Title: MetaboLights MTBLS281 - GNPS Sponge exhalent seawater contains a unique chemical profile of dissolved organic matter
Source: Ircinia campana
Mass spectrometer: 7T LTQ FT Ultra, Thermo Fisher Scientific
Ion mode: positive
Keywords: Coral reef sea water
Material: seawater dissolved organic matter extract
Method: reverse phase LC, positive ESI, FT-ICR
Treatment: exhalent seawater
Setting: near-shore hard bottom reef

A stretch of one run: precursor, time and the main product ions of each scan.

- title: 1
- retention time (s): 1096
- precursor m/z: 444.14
289.203  22
298.255  21
301.118  21
317.259  26
362.979  28
367.239  25
370.186  23
380.671  31
381.242  140
383.288  35
385.351  41
391.107  36
397.212  55
398.889  1000
400.154  30
402.327  37
403.046  24
407.267  81
408.276  28
408.991  26
411.108  35
414.329  22
415.186  49
416.233  21
425.087  397
426.046  367
427.166  122

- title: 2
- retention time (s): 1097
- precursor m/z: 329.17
137.078  26
157.062  80
175.138  66
183.173  31
192.893  88
201.126  22
202.098  38
205.204  21
227.009  43
230.982  20
247.220  49
251.304  34
255.040  58
257.083  23
265.119  29
266.962  34
269.279  75
270.994  23
273.208  36
283.134  191
283.996  42
284.789  39
285.331  34
287.174  22
293.133  156
297.154  84
301.248  96
311.168  1000
312.103  37

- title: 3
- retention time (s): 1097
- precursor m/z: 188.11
72.034  32
88.890  26
103.966  41
125.970  89
128.025  94
131.960  1000
142.108  26
146.107  73
160.083  46
169.916  129

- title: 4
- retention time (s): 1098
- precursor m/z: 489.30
213.090  11
235.040  16
250.143  20
262.244  40
291.017  13
331.132  10
343.051  11
361.025  48
362.227  25
369.249  21
371.312  35
387.158  16
389.187  31
397.178  62
398.204  13
407.298  14
415.200  49
417.306  12
425.039  51
427.260  27
429.295  315
430.282  78
435.156  16
443.131  40
444.047  21
445.068  64
451.021  11
453.058  93
459.162  12
461.536  12
468.050  11
469.890  17
470.551  59
471.121  405
472.165  38
489.303  1000

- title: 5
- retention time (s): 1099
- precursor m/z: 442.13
147.090  30
159.207  22
232.056  32
249.896  23
273.099  39
285.300  46
303.210  21
313.233  23
315.175  24
328.285  26
347.905  39
362.245  56
371.244  40
377.436  58
378.342  207
379.104  634
381.228  33
382.139  21
395.154  152
395.973  107
396.811  1000
398.128  88
398.919  39
400.133  27
401.227  30
405.207  115
406.089  119
407.024  22
409.040  28
413.504  48
414.164  55
422.252  31
423.328  615
424.178  429
424.975  128
432.748  32

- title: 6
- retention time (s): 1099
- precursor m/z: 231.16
131.134  37
159.118  20
171.032  26
173.097  28
175.183  49
185.148  102
187.089  86
188.081  38
189.130  142
194.911  35
203.109  97
210.201  20
213.017  1000
214.071  29

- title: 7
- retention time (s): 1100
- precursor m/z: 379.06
119.158  39
133.169  40
134.992  37
137.096  35
145.079  70
159.112  75
161.091  132
163.173  50
165.185  49
175.108  37
189.159  55
195.034  31
201.018  301
203.159  57
209.077  41
233.140  87
234.130  71
235.267  76
251.102  826
252.077  186
277.243  34
278.962  35
315.100  87
319.096  70
320.910  44
329.039  61
332.413  31
332.968  217
334.996  47
337.021  34
342.167  35
343.032  251
347.032  61
360.178  250
361.118  1000
362.158  31

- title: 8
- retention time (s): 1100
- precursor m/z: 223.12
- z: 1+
148.099  30
149.051  40
151.169  46
162.994  1000
172.062  119
176.996  359
195.062  39
204.181  29
205.048  811

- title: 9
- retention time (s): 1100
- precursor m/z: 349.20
221.218  53
222.210  26
246.997  21
249.134  27
257.111  20
261.171  24
271.244  25
275.218  38
277.087  22
285.160  68
287.134  34
289.089  60
291.220  28
293.187  30
303.146  100
313.040  166
316.997  26
321.143  51
330.202  28
331.076  1000
349.197  43

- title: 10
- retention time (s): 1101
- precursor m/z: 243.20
108.950  34
149.042  25
159.152  48
171.111  63
172.019  34
182.941  35
185.090  43
187.055  24
189.153  26
196.983  87
199.112  40
201.023  101
205.023  35
207.194  177
211.117  32
215.054  100
222.770  21
225.066  1000
225.927  48
228.161  31

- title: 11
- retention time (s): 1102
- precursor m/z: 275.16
135.038  20
148.188  21
151.106  32
161.105  80
163.030  128
173.164  25
175.099  30
189.186  67
201.098  91
202.975  30
204.993  30
207.188  21
210.993  37
213.238  55
215.070  93
217.010  31
218.954  151
220.979  29
229.112  152
230.035  30
231.043  52
233.118  86
239.178  85
243.145  32
245.224  25
247.027  308
257.126  1000
258.065  92
260.176  34

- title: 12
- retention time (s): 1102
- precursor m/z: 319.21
173.065  25
193.192  21
203.208  47
219.020  26
228.964  25
231.148  36
239.094  24
255.148  23
257.111  29
259.157  58
261.080  33
263.057  25
273.015  164
275.047  24
283.132  112
290.957  28
301.086  1000

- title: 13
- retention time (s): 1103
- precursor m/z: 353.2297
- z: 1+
207.198  50
223.200  25
238.878  23
245.132  26
249.125  36
253.051  35
255.219  28
258.980  21
265.201  29
266.999  22
271.105  28
273.180  57
274.971  54
281.160  36
289.074  21
291.129  37
293.143  61
297.151  20
307.109  187
308.093  50
309.244  47
311.244  30
317.093  145
321.012  52
325.082  54
335.047  1000
336.216  74

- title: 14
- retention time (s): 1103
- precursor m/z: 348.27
137.153  31
160.971  38
203.130  40
212.182  22
214.128  29
215.231  23
220.177  103
235.090  44
238.925  55
242.149  43
246.109  42
250.094  48
257.274  24
258.043  31
271.275  27
274.188  91
275.108  57
276.191  23
284.120  34
285.218  25
288.186  72
294.158  71
302.049  192
303.077  237
304.227  118
305.142  31
307.022  23
312.112  168
312.954  134
320.075  97
320.994  52
330.116  1000
331.023  749
334.126  52

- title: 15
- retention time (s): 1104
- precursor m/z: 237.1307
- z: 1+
149.897  39
165.026  30
166.073  58
177.042  256
177.991  1000
186.145  37
187.032  180
191.039  85
191.977  454
210.143  28
220.069  926

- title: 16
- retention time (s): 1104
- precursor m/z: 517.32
203.070  47
215.177  58
233.250  59
251.178  35
269.277  70
389.087  208
403.240  25
417.416  37
436.083  40
453.246  42
454.168  20
457.047  33
459.292  22
463.406  46
471.234  105
481.226  163
489.141  21
499.067  1000
500.108  78

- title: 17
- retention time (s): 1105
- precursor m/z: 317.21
149.165  93
161.125  48
163.112  28
175.045  119
189.018  47
197.020  44
201.110  34
211.160  52
215.126  51
217.039  29
219.028  26
227.204  25
229.226  30
233.087  39
235.068  30
243.141  75
253.164  164
255.277  22
257.142  52
261.035  77
271.220  1000
275.045  30
281.194  75
289.341  35
299.195  609

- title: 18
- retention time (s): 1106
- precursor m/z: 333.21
123.075  28
191.180  22
205.000  47
206.209  35
223.151  44
233.202  29
237.217  22
241.255  32
245.173  39
251.142  43
253.986  25
255.125  21
259.093  35
269.179  72
271.100  60
273.184  73
275.126  30
279.223  41
287.050  180
288.160  41
289.074  65
291.090  29
295.228  57
297.186  369
302.950  30
305.143  62
315.113  1000
315.810  35

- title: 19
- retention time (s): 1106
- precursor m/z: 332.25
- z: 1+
203.962  26
278.274  51
287.055  38
296.193  1000
314.130  907
314.997  27

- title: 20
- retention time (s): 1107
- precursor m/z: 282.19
134.103  196
141.958  29
156.096  48
162.001  27
175.112  45
177.128  30
178.031  43
181.223  34
182.923  37
184.171  40
192.029  33
192.862  58
194.223  26
204.172  68
206.079  33
212.035  49
218.094  46
221.096  31
222.251  171
223.093  74
224.004  27
226.148  36
236.153  137
237.083  687
238.199  43
239.197  53
241.121  51
246.107  247
247.239  103
250.167  40
252.249  52
254.236  97
264.074  1000
265.138  230
266.087  29
267.185  158

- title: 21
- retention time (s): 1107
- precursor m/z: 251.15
123.098  32
145.074  24
147.170  29
159.137  31
161.104  34
163.035  24
173.131  47
175.085  39
177.026  46
179.057  142
181.138  33
186.961  51
189.175  40
191.056  113
193.133  70
195.135  38
198.990  35
200.122  28
201.087  650
202.159  31
203.145  27
204.998  142
207.014  46
209.117  42
215.152  70
223.187  52
232.225  53
233.049  1000
234.256  29

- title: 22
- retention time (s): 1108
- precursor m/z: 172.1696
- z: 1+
59.889  24
116.047  386
130.064  1000

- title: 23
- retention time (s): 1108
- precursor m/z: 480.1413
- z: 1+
351.319  20
391.234  51
417.019  37
420.059  23
426.295  33
426.981  36
433.352  22
434.097  35
434.954  1000
443.068  44
443.849  93
444.669  32
445.213  27
449.219  28
461.156  262
462.106  212
462.769  20
463.320  82

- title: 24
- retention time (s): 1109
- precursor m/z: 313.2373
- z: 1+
170.963  58
199.021  51
213.116  54
221.208  24
231.096  60
249.090  270
253.197  32
255.216  24
256.989  23
267.185  1000
277.190  128
281.297  25
285.210  46
295.131  813
296.060  38

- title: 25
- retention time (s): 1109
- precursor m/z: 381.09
149.109  41
181.208  48
201.043  36
203.209  211
204.115  57
207.093  44
217.235  55
225.941  29
233.077  41
235.172  24
236.093  26
237.185  66
251.183  41
253.123  550
254.105  87
261.123  40
265.139  51
279.111  37
281.280  49
287.161  48
289.256  25
290.927  86
299.137  23
301.260  23
309.179  30
311.274  33
314.320  33
317.191  38
319.005  22
321.093  125
334.987  150
336.408  22
345.105  181
349.215  36
362.058  83
363.009  1000

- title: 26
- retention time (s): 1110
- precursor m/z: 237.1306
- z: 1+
149.025  46
165.066  77
177.010  1000
185.071  33
186.084  152
190.985  405
219.084  637

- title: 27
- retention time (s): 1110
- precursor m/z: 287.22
159.188  21
178.940  20
185.157  81
189.082  22
199.140  30
209.156  22
213.097  40
214.994  35
217.232  27
225.036  58
227.141  77
229.070  29
231.125  42
241.058  118
242.039  35
242.985  20
245.186  24
251.109  132
255.141  29
259.031  143
269.098  1000
270.181  78

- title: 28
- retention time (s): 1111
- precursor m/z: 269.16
109.059  27
123.121  26
135.015  36
139.021  31
147.139  70
149.100  39
151.013  44
159.031  28
160.977  27
167.052  50
175.051  36
179.118  35
180.942  25
187.227  24
189.177  30
191.045  40
193.157  51
195.050  46
197.198  31
199.109  48
201.126  125
205.185  47
207.155  49
209.092  47
211.129  40
213.112  34
215.083  39
219.225  58
223.042  155
224.066  24
225.026  52
226.883  51
233.162  156
241.194  49
251.064  1000
252.000  26

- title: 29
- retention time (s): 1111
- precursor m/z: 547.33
197.170  41
215.190  394
233.192  338
242.791  77
251.153  199
261.022  318
269.131  173
287.128  57
292.130  38
319.173  58
373.239  53
402.064  39
403.368  42
419.089  154
419.765  45
420.935  45
431.165  63
447.064  94
449.165  59
460.145  39
465.349  70
467.262  38
483.048  101
484.080  107
485.514  50
487.357  44
489.324  82
501.320  245
502.269  49
503.115  73
504.441  91
511.125  473
512.163  47
523.672  62
529.101  1000
530.066  222

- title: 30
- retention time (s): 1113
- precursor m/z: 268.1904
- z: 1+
128.110  20
182.076  53
186.102  20
204.196  26
208.245  67
209.198  40
212.068  67
218.166  30
222.237  48
223.080  34
224.017  91
226.176  45
226.971  23
232.095  59
240.220  69
241.199  21
250.166  1000
250.959  353

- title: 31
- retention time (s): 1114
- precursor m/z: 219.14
78.904  22
80.902  37
83.045  32
90.962  20
104.959  25
106.997  37
109.066  76
111.030  39
118.936  63
120.974  246
123.137  37
130.931  140
132.995  71
134.988  265
137.028  27
144.984  165
147.103  82
149.057  124
151.114  27
157.115  20
159.057  129
161.052  76
163.002  1000
164.990  49
173.085  420
175.046  81
176.986  714
185.981  97
189.129  21
190.093  33
191.012  539
201.088  600
201.860  33
203.191  138
204.177  32

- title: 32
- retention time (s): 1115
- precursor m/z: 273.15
153.131  21
171.104  24
185.058  38
189.206  52
197.086  23
199.145  39
200.986  30
203.160  44
209.194  25
213.212  105
214.160  45
215.115  34
217.081  26
222.950  31
226.280  30
227.061  119
229.270  58
231.047  83
232.127  31
237.079  79
241.093  56
245.088  149
255.080  1000
256.126  46
258.237  50
273.146  116

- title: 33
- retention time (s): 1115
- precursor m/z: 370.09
138.966  728
187.148  61
193.242  81
217.096  88
225.085  45
226.119  49
227.086  94
229.047  52
231.137  77
239.219  53
243.113  50
277.064  52
283.137  48
294.186  44
295.837  59
305.178  63
305.837  52
307.358  94
309.193  101
310.225  48
311.171  52
312.123  59
314.089  62
323.150  57
324.210  169
325.130  214
326.144  66
327.126  44
332.132  48
333.179  131
333.983  190
338.007  44
351.104  880
352.101  1000
352.935  646
354.096  73

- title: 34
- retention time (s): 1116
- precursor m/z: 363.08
108.897  57
119.104  45
121.164  38
132.972  98
135.042  47
137.084  35
147.082  64
161.136  74
165.062  54
166.980  63
175.159  49
189.140  267
193.101  63
199.159  45
203.218  51
217.122  270
218.069  805
221.116  96
235.143  763
236.102  251
289.092  42
299.269  38
301.038  34
303.173  58
305.136  52
316.138  47
317.143  181
318.196  44
319.206  44
321.329  44
326.236  35
327.108  121
331.195  41
333.198  37
344.158  192
345.021  1000

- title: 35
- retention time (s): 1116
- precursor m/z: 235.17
82.951  125
96.913  40
104.966  32
106.935  80
108.003  27
108.961  34
111.010  36
112.936  35
120.908  39
123.033  66
125.003  36
133.123  31
135.136  41
137.102  56
145.054  29
147.136  60
149.046  260
151.026  92
153.034  29
159.038  79
161.107  151
163.137  101
165.101  61
173.191  42
175.031  268
177.083  131
179.010  447
187.079  59
189.077  244
189.980  21
190.931  98
193.042  302
199.220  119
207.065  320
217.152  1000
218.122  69

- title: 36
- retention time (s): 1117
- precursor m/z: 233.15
133.129  36
145.096  32
149.029  30
157.206  38
159.180  25
161.033  50
163.055  43
171.097  36
173.077  54
175.139  35
177.022  113
187.069  557
187.857  27
189.126  23
191.027  216
196.971  95
199.126  40
205.085  113
215.099  1000
216.122  38

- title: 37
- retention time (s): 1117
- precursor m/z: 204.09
83.944  27
125.950  733
138.033  88
144.191  57
145.082  20
148.036  34
158.200  33
161.134  25
162.087  52
163.040  26
167.915  354
171.991  26
176.171  82
185.954  1000
187.045  20
189.030  66

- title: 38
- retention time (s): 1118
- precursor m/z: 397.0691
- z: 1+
234.100  22
235.206  44
237.098  26
251.046  74
252.106  130
253.055  31
269.967  21
290.918  45
325.074  29
338.863  188
351.151  24
378.249  27
379.032  1000

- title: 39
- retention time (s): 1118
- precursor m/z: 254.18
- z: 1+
87.884  34
101.954  28
130.008  23
148.029  52
161.954  45
179.955  38
182.035  26
196.073  104
207.055  26
207.972  158
218.086  66
226.043  40
235.064  53
236.084  1000
237.055  23

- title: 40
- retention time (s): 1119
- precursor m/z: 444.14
205.179  40
259.161  22
289.159  38
295.069  22
313.101  36
316.225  38
317.163  53
351.152  36
353.221  34
354.053  37
355.198  35
356.192  31
359.667  24
363.114  28
371.320  37
379.836  30
381.062  167
383.232  82
384.206  72
385.264  46
396.969  66
398.066  75
398.939  1000
400.267  54
401.282  75
407.248  57
407.758  23
408.341  140
409.125  59
411.043  36
412.145  69
414.276  25
416.364  29
425.141  617
426.113  642
427.065  236
